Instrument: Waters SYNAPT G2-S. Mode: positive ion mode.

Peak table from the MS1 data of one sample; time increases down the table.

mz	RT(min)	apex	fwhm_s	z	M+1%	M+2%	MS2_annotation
132.066	1.70	4.3e3	20	-	-	-
120.082	1.78	2.0e5	16	-	-	-
327.069	1.78	1.3e5	16	-	-	-
129.055	1.78	2.8e4	16	-	-	-
118.087	1.78	2.5e4	16	-	-	-
184.097	1.78	2.3e4	16	-	-	-
103.055	1.78	2.0e4	24	-	-	-
181.095	1.78	1.2e4	25	-	-	-
217.104	1.78	1.1e4	12	-	-	-
288.144	1.78	9.3e3	17	-	-	-
269.112	1.78	8.5e3	24	-	-	-
182.081	1.78	5.8e3	33	-	-	-
165.066	1.78	5.4e3	12	-	-	-
127.040	1.78	5.3e3	21	-	-	-
225.073	1.78	5.2e3	45	-	-	-
256.118	1.78	5.1e3	24	-	-	-
226.070	1.78	4.7e3	21	-	-	-
169.098	1.78	4.7e3	25	-	-	-
178.123	1.78	4.2e3	24	-	-	-
138.092	1.78	4.1e3	16	-	-	-
295.087	1.78	4.0e3	12	-	-	-
180.088	1.84	4.5e5	12	-	-	-	C7H10N5O+
312.130	1.84	4.7e4	12	-	-	-
132.045	1.84	3.6e4	12	1	11	-
367.063	1.84	2.5e4	17	-	-	-
206.044	1.84	2.0e4	25	-	-	-
137.046	1.84	2.0e4	17	-	-	-
279.134	1.84	1.4e4	21	-	-	-
274.165	1.84	1.3e4	21	-	-	-
254.102	1.84	1.2e4	21	-	-	-
171.064	1.84	1.1e4	21	-	-	-
346.221	1.84	9.6e3	21	-	-	-
229.119	1.84	8.9e3	21	-	-	-
164.107	1.84	8.2e3	12	-	-	-
170.081	1.84	8.0e3	12	-	-	-
208.097	1.84	6.6e3	34	-	-	-
235.080	1.84	5.8e3	12	-	-	-
362.156	1.84	5.8e3	12	-	-	-
253.117	1.84	5.5e3	29	-	-	-
100.076	1.84	5.4e3	21	-	-	-
213.074	1.84	5.2e3	25	-	-	-
200.129	1.84	4.5e3	29	-	-	-
207.111	1.90	7.7e4	16	-	-	-
121.029	1.90	6.2e4	24	-	-	-
201.124	1.90	1.6e4	16	-	-	-
218.043	1.90	1.5e4	17	-	-	-
240.123	1.90	1.5e4	21	-	-	-
255.134	1.90	1.2e4	16	-	-	-
219.113	1.90	9.9e3	21	-	-	-
116.071	1.90	8.3e3	42	-	-	-
155.070	1.90	8.1e3	16	-	-	-
192.102	1.90	7.6e3	21	-	-	-
194.118	1.90	7.1e3	21	-	-	-
165.055	1.90	4.5e3	29	-	-	-
326.160	1.90	4.2e3	33	-	-	-
196.061	1.90	4.1e3	21	-	-	-
188.071	1.98	7.3e5	21	-	-	-	C11H10NO2+
146.061	1.98	3.2e5	17	-	-	-	C9H8NO+
181.073	1.98	2.9e5	17	-	-	-
211.058	1.98	2.5e5	17	-	-	-
144.081	1.98	1.0e5	29	-	-	-
316.176	1.98	9.4e4	13	-	-	-
118.066	1.98	8.7e4	17	-	-	-
205.098	1.98	7.2e4	17	-	-	-
136.062	1.98	4.3e4	12	-	-	-
170.061	1.98	4.1e4	33	-	-	-
132.103	1.98	3.1e4	21	-	-	-
344.207	1.98	3.0e4	17	-	-	-
301.140	1.98	2.5e4	16	-	-	-
143.073	1.98	2.2e4	13	-	-	-
136.040	1.98	1.7e4	24	-	-	-
283.128	1.98	1.2e4	17	-	-	-
399.126	1.98	1.1e4	38	-	-	-
115.055	1.98	1.1e4	21	-	-	-
137.061	1.98	9.7e3	26	-	-	-
160.076	1.98	8.9e3	21	-	-	-
277.117	1.98	8.1e3	26	-	-	-
286.140	1.98	8.1e3	21	-	-	-
123.045	1.98	7.9e3	21	-	-	-
387.162	1.98	7.3e3	21	-	-	-
255.084	1.98	6.4e3	26	-	-	-
172.097	1.98	6.2e3	16	-	-	-
198.113	1.98	6.1e3	21	-	-	-
134.061	1.98	5.5e3	21	-	-	-
190.087	1.98	5.4e3	26	-	-	-
269.150	1.98	5.3e3	46	-	-	-
238.107	1.98	5.3e3	21	-	-	-
183.114	1.98	4.5e3	21	-	-	-
196.097	1.98	4.1e3	26	-	-	-
209.129	1.98	4.0e3	17	-	-	-
162.056	2.05	8.8e4	17	-	-	-
151.039	2.05	5.5e4	17	-	-	-
302.196	2.05	5.1e4	22	1	15	-
385.147	2.05	3.4e4	26	1	20	-
166.087	2.05	2.9e4	17	-	-	-
235.108	2.05	2.2e4	13	-	-	-
251.139	2.05	2.0e4	21	-	-	-
333.116	2.05	1.3e4	13	-	-	-
273.094	2.05	1.3e4	29	-	-	-
439.157	2.05	1.2e4	12	-	-	-
295.165	2.05	1.1e4	24	-	-	-
185.081	2.05	1.0e4	33	-	-	-
267.134	2.05	8.8e3	24	-	-	-
325.126	2.05	7.5e3	29	-	-	-
169.134	2.05	7.2e3	21	-	-	-
252.085	2.05	6.7e3	26	-	-	-
210.113	2.05	5.5e3	17	-	-	-
125.060	2.05	5.5e3	17	-	-	-
227.126	2.05	5.4e3	50	-	-	-
278.102	2.05	5.1e3	12	-	-	-
409.110	2.05	4.7e3	24	-	-	-
281.149	2.05	4.6e3	26	-	-	-
240.086	2.05	4.4e3	21	-	-	-
154.087	2.05	4.3e3	26	-	-	-
163.040	2.05	4.1e3	17	-	-	-
257.186	2.05	4.0e3	17	-	-	-
318.191	2.13	3.7e5	33	-	-	-
317.121	2.13	5.9e4	17	-	-	-
363.162	2.13	2.9e4	26	-	-	-
393.079	2.13	2.5e4	22	-	-	-
288.181	2.13	2.5e4	17	-	-	-
153.055	2.13	1.1e4	17	-	-	-
241.105	2.13	1.1e4	22	-	-	-
195.065	2.13	8.5e3	24	-	-	-
272.093	2.13	8.4e3	29	-	-	-
133.086	2.13	8.0e3	34	-	-	-
327.142	2.13	7.1e3	13	-	-	-
212.091	2.13	7.0e3	29	-	-	-
119.050	2.13	6.9e3	34	-	-	-
239.090	2.13	6.9e3	22	-	-	-
423.126	2.13	6.9e3	13	-	-	-
425.142	2.13	6.4e3	22	-	-	-
403.157	2.13	6.2e3	17	-	-	-
297.143	2.13	5.9e3	29	-	-	-
209.116	2.13	5.5e3	17	-	-	-
384.134	2.13	5.4e3	66	-	-	-
177.112	2.13	4.6e3	42	-	-	-
217.048	2.13	4.3e3	22	-	-	-
193.049	2.13	4.1e3	41	-	-	-
197.080	2.13	4.0e3	29	-	-	-
197.129	2.19	8.6e4	13	-	-	-
395.095	2.19	3.8e4	26	1	17	-
340.175	2.19	2.8e4	16	-	-	-
263.139	2.19	2.6e4	17	-	-	-
263.102	2.19	1.9e4	25	-	-	-
147.045	2.19	1.8e4	29	-	-	-
245.092	2.19	1.7e4	12	-	-	-
192.066	2.19	1.5e4	22	-	-	-
219.063	2.19	1.1e4	21	-	-	-
175.087	2.19	1.0e4	29	-	-	-
179.070	2.19	1.0e4	17	-	-	-
221.093	2.19	1.0e4	38	-	-	-
401.141	2.19	9.2e3	38	-	-	-
152.071	2.19	7.9e3	26	-	-	-
437.141	2.19	6.9e3	21	-	-	-
320.118	2.19	5.1e3	34	-	-	-
379.099	2.19	5.1e3	21	-	-	-
130.050	2.27	8.7e5	12	1	4	-
248.092	2.27	1.5e5	12	-	-	-
129.067	2.27	1.2e5	12	-	-	-
136.076	2.27	1.1e5	12	-	-	-
247.108	2.27	8.9e4	17	-	-	-
243.134	2.27	8.1e4	21	-	-	-
147.077	2.27	6.3e4	12	-	-	-
219.113	2.27	2.8e4	16	-	-	-
220.097	2.27	1.9e4	16	-	-	-
102.055	2.27	1.3e4	21	-	-	-
158.060	2.27	5.0e3	16	-	-	-
174.056	2.27	4.7e3	41	-	-	-
265.117	2.33	6.2e5	17	-	-	-
118.066	2.33	2.8e5	17	-	-	-
105.034	2.33	9.1e4	25	-	-	-
177.055	2.33	9.0e4	25	1	9	-
145.029	2.33	4.7e4	17	-	-	-
123.045	2.33	1.8e4	17	-	-	-
117.034	2.33	1.3e4	21	-	-	-
274.069	2.33	1.2e4	21	-	-	-
330.191	2.33	1.2e4	12	-	-	-
149.060	2.33	9.0e3	34	-	-	-
186.055	2.33	6.7e3	12	-	-	-
180.066	2.33	6.4e3	16	-	-	-
311.121	2.33	6.0e3	16	-	-	-
319.126	2.39	6.7e4	24	-	-	-
226.108	2.39	2.2e4	21	-	-	-
326.196	2.39	2.0e4	21	-	-	-
342.191	2.39	1.8e4	16	-	-	-
423.162	2.39	1.6e4	16	1	22	-
279.134	2.39	1.2e4	24	-	-	-
183.102	2.39	8.9e3	21	-	-	-
247.131	2.39	7.7e3	12	-	-	-
332.076	2.39	6.9e3	12	-	-	-
467.188	2.39	6.5e3	21	1	34	-
359.131	2.39	5.7e3	17	-	-	-
165.091	2.39	5.4e3	21	-	-	-
165.055	2.39	4.8e3	24	-	-	-
119.086	2.39	4.7e3	49	-	-	-
361.146	2.39	4.6e3	16	-	-	-
137.096	2.39	4.0e3	21	-	-	-
441.173	2.39	4.0e3	46	-	-	-
105.071	2.39	3.9e3	58	-	-	-
